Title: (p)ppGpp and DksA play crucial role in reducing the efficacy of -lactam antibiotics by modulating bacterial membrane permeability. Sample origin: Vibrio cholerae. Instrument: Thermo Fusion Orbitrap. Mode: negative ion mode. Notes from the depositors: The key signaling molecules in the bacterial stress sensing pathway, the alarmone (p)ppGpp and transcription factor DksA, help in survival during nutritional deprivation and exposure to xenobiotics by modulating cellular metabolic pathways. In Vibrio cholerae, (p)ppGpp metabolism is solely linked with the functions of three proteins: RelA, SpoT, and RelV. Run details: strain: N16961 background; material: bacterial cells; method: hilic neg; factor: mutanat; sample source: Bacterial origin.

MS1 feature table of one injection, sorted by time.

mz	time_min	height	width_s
421.9859	6.20	8.5e3	7
428.0589	6.20	8.2e3	7
132.9000	6.20	5.7e3	11
230.5298	6.23	4.7e4	11
178.0720	6.23	4.4e4	16
318.5119	6.23	3.8e4	7
462.0670	6.23	3.1e4	11
334.1257	6.23	2.2e4	7
384.9959	6.23	2.2e4	7
244.9391	6.23	1.7e4	7
396.9615	6.23	1.3e4	7
283.1051	6.23	1.1e4	7
175.0611	6.23	8.2e3	46
99.0086	6.23	8.2e3	62
127.0399	6.23	4.6e3	58
138.9800	6.26	5.2e4	12
227.1038	6.26	5.0e4	5
164.0386	6.26	2.5e4	7
220.9710	6.26	1.8e4	11
306.0499	6.26	9.9e3	9
145.0981	6.26	6.8e3	7
134.0470	6.29	5.2e4	67
332.9552	6.29	5.1e4	7
201.0881	6.29	3.9e4	9
444.0330	6.29	3.3e4	16
402.9951	6.29	2.3e4	20
341.0256	6.29	1.9e4	9
334.9524	6.29	1.8e4	7
468.8880	6.29	1.7e4	7
431.0363	6.29	1.6e4	7
241.0121	6.29	1.6e4	7
127.0512	6.29	1.6e4	11
457.9776	6.29	1.3e4	11
203.0674	6.29	1.2e4	14
199.0013	6.29	9.6e3	12
316.9813	6.29	9.0e3	7
398.0262	6.29	8.2e3	9
481.9886	6.29	8.0e3	9
361.0669	6.29	7.2e3	9
429.0208	6.29	7.1e3	9
482.9729	6.29	6.5e3	7
127.0763	6.29	5.3e3	60
426.0224	6.32	4.2e4	21
530.8883	6.32	3.3e4	7
289.0333	6.32	2.5e4	14
454.9766	6.32	2.4e4	11
400.0068	6.32	1.8e4	9
666.8216	6.32	1.6e4	9
378.9816	6.32	1.5e4	11
266.9678	6.32	1.4e4	9
470.8856	6.32	9.4e3	7
166.9750	6.32	8.9e3	16
242.9854	6.32	8.0e3	57
306.9394	6.32	7.7e3	12
415.0051	6.32	7.2e3	7
241.1811	6.32	4.7e3	25
161.0454	6.35	4.4e4	11
420.0218	6.35	3.5e4	9
184.9856	6.35	3.1e4	14
268.9836	6.35	3.0e4	14
187.1088	6.35	2.7e4	12
460.0279	6.35	2.4e4	9
590.9096	6.35	2.3e4	7
628.8654	6.35	2.3e4	9
326.9890	6.35	1.8e4	12
421.0058	6.35	1.8e4	11
113.0355	6.35	1.7e4	9
246.0175	6.35	1.6e4	37
476.9584	6.35	1.4e4	11
497.9839	6.35	1.3e4	11
554.1236	6.35	1.3e4	7
114.0195	6.35	1.2e4	23
537.0630	6.35	1.2e4	7
649.1010	6.35	1.2e4	9
514.9142	6.35	1.1e4	9
764.7985	6.35	1.1e4	9
221.0668	6.35	1.0e4	9
236.9572	6.35	9.6e3	9
229.0231	6.35	9.5e3	9
595.9610	6.35	7.8e3	9
164.9569	6.35	6.3e3	27
163.0399	6.35	5.5e3	50
363.0480	6.35	5.5e3	11
574.9356	6.35	4.8e3	9
564.7894	6.37	4.1e4	9
312.0257	6.37	3.3e4	7
196.8948	6.37	2.9e4	7
700.7224	6.37	2.5e4	9
180.9309	6.37	2.1e4	21
98.9737	6.37	1.8e4	12
174.9469	6.37	1.8e4	18
662.7664	6.37	1.7e4	9
332.8778	6.37	1.6e4	18
738.6785	6.37	1.5e4	9
526.8338	6.37	1.4e4	25
266.0706	6.37	1.3e4	12
312.8690	6.37	1.2e4	14
246.9502	6.37	7.3e3	20
214.0123	6.37	7.3e3	7
95.0249	6.37	6.1e3	57
402.0111	6.37	6.0e3	25
272.0655	6.40	4.8e4	7
178.9726	6.40	4.1e4	28
504.7683	6.40	3.6e4	14
602.7454	6.40	3.0e4	12
214.8919	6.40	3.0e4	16
216.9285	6.40	2.5e4	14
210.0652	6.40	2.4e4	9
450.8385	6.40	2.2e4	14
586.7717	6.40	1.5e4	14
548.8154	6.40	1.5e4	12
234.9007	6.40	1.2e4	11
722.7042	6.40	1.2e4	7
350.8248	6.40	1.0e4	14
776.6341	6.40	1.0e4	9
542.7242	6.40	9.9e3	14
684.7485	6.40	9.0e3	9
430.8547	6.40	8.5e3	27
198.0173	6.40	8.3e3	11
836.6553	6.40	7.6e3	7
604.7438	6.40	6.5e3	11
820.6809	6.40	4.6e3	7
314.9058	6.43	3.9e4	27
352.8615	6.43	3.1e4	23
172.8990	6.43	2.7e4	28
640.7013	6.43	2.0e4	12
624.7275	6.43	1.8e4	12
406.7913	6.43	1.5e4	18
578.7010	6.43	1.4e4	20
198.9179	6.43	1.2e4	12
760.6602	6.43	1.0e4	11
506.7659	6.43	1.0e4	16
390.9008	6.43	9.0e3	37
288.8246	6.43	8.2e3	21
390.8175	6.43	6.8e3	18
96.0089	6.43	6.7e3	53
185.1547	6.43	6.7e3	58
122.0722	6.43	6.0e3	9
113.0606	6.43	5.4e3	80
127.0148	6.43	5.4e3	11
608.7535	6.43	5.4e3	11
472.8204	6.43	5.0e3	16
389.1681	6.46	5.3e4	7
289.1156	6.46	4.4e4	7
154.9282	6.46	2.4e4	32
488.7943	6.46	2.1e4	14
480.7241	6.46	1.3e4	14
439.0963	6.46	1.2e4	7
564.7246	6.46	6.8e3	23
215.0099	6.46	6.8e3	106
714.6338	6.46	6.6e3	11
112.0232	6.46	4.7e3	34
425.0810	6.49	3.4e4	9
442.7681	6.49	2.9e4	21
290.8613	6.49	2.5e4	39
426.7939	6.49	2.0e4	21
444.7655	6.49	1.9e4	18
130.9571	6.49	1.2e4	21
196.9447	6.49	1.2e4	25
580.6986	6.49	1.0e4	14
156.9252	6.49	9.6e3	30
678.6572	6.49	7.1e3	9
473.2183	6.49	7.0e3	39
482.7215	6.49	7.0e3	18
616.6568	6.49	6.9e3	16
686.1600	6.49	6.8e3	9
526.7501	6.49	6.5e3	21
244.8349	6.49	6.4e3	30
654.6311	6.49	6.2e3	9
600.6830	6.49	6.2e3	12
636.6601	6.49	5.7e3	7
698.6597	6.49	5.2e3	20
346.9282	6.49	5.1e3	30
638.6570	6.49	5.0e3	14
652.6333	6.49	4.7e3	7
155.0461	6.49	4.7e3	23
178.0720	6.52	4.5e4	9
306.8352	6.52	4.3e4	32
380.7678	6.52	1.9e4	27
382.7652	6.52	1.7e4	23
268.8794	6.52	1.4e4	27
562.7270	6.52	1.3e4	14
364.7938	6.52	1.2e4	27
135.9208	6.52	1.2e4	34
366.8565	6.52	9.9e3	27
516.7007	6.52	9.6e3	12
518.6981	6.52	8.7e3	23
428.7915	6.52	8.6e3	39
524.7713	6.52	8.4e3	21
418.7238	6.52	8.3e3	20
500.7269	6.52	7.5e3	20
402.7497	6.52	7.0e3	21
246.8320	6.52	7.0e3	21
119.0249	6.52	6.3e3	50
540.6800	6.52	6.0e3	21
556.6540	6.52	5.6e3	12
538.6824	6.52	5.4e3	11
546.7534	6.52	4.9e3	9
132.9001	6.52	4.6e3	14
554.6564	6.52	4.6e3	18
